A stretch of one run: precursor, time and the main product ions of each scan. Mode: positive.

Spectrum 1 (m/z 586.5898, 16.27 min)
455.334   9
474.143   67
475.103   53
506.834   5
517.366   6
529.935   17
530.250   100
531.003   5
531.372   41
550.147   6

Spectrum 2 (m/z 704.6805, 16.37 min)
231.904   9
350.023   62
351.007   17
407.959   7
477.066   13
561.236   8
577.232   100
578.301   17
621.310   7
660.429   7

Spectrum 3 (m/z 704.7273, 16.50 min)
231.969   13
249.937   8
350.021   60
351.018   13
477.043   8
577.253   100
578.223   24
621.350   6
634.429   5
680.274   8

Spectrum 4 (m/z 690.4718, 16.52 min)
231.928   20
263.835   15
335.927   36
349.983   100
350.892   35
463.013   28
545.178   13
563.163   54
577.122   15
662.272   14

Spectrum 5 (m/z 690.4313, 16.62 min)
335.960   27
349.918   40
351.048   42
367.873   24
504.240   40
563.078   100
563.205   41
564.217   26
577.142   60
647.272   38

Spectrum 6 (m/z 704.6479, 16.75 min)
232.055   15
349.983   75
350.917   25
458.027   9
477.096   22
577.208   100
578.212   60
621.383   49
623.163   12
637.349   11

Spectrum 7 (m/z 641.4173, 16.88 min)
265.116   12
521.042   100
521.230   73
522.290   29
558.446   15
559.116   15
559.900   16
560.866   27
581.084   14
622.459   13

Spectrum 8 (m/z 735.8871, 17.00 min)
295.073   22
693.841   71
694.120   100
695.175   57
696.074   31
712.967   25
713.400   33
714.097   42
714.880   27
715.712   30

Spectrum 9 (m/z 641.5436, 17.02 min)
297.030   12
398.178   21
521.203   100
522.269   31
557.970   14
561.564   13
581.208   23
581.961   18
622.492   22
623.340   18

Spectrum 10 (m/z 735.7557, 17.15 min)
295.061   16
694.138   100
695.199   39
712.593   25
713.177   22
713.602   21
713.850   17
714.392   24
715.019   10
715.249   13

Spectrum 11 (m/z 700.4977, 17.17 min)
294.993   45
297.119   19
421.168   41
422.149   28
429.096   30
430.091   16
521.206   100
522.148   22
539.255   19
660.116   19

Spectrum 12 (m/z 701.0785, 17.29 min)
295.009   15
324.053   13
357.054   17
375.012   13
421.117   18
521.178   100
593.074   21
660.382   13
665.323   18
682.633   10

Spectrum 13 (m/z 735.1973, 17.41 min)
295.014   36
421.054   41
422.188   37
692.125   57
692.681   39
693.024   89
693.898   81
694.191   100
713.837   40
715.333   41

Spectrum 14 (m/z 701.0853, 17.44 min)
268.942   34
429.155   85
482.835   35
502.992   41
521.242   100
522.374   40
554.954   32
565.836   66
638.338   44
682.272   36

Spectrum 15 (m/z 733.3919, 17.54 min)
421.144   100
590.041   65
591.099   40
631.096   95
632.303   34
650.120   45
690.872   33
691.230   33
691.677   56
692.178   33

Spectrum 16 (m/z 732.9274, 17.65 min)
421.091   46
438.139   20
573.128   19
590.098   100
591.100   69
630.844   44
631.136   39
690.701   27
691.476   27
691.947   67

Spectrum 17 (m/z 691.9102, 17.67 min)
295.110   38
421.072   100
553.100   23
562.146   20
590.199   41
591.123   71
615.260   23
631.163   60
650.013   26
652.106   23

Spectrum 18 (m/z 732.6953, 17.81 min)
421.091   44
590.070   100
591.085   59
631.014   65
631.228   30
631.942   34
669.014   38
689.225   22
691.433   34
691.948   33

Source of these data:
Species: Fungi
Instrument: amaZon X
Preparation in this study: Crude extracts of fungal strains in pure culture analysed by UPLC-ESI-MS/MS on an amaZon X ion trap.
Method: UPLC-ESI-MS/MS, amaZon X
Setting: root endosphere isolate
Material: crude extract of pure fungal culture
Title: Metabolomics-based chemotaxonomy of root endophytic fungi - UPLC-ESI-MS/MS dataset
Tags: Endophytes, Fungi
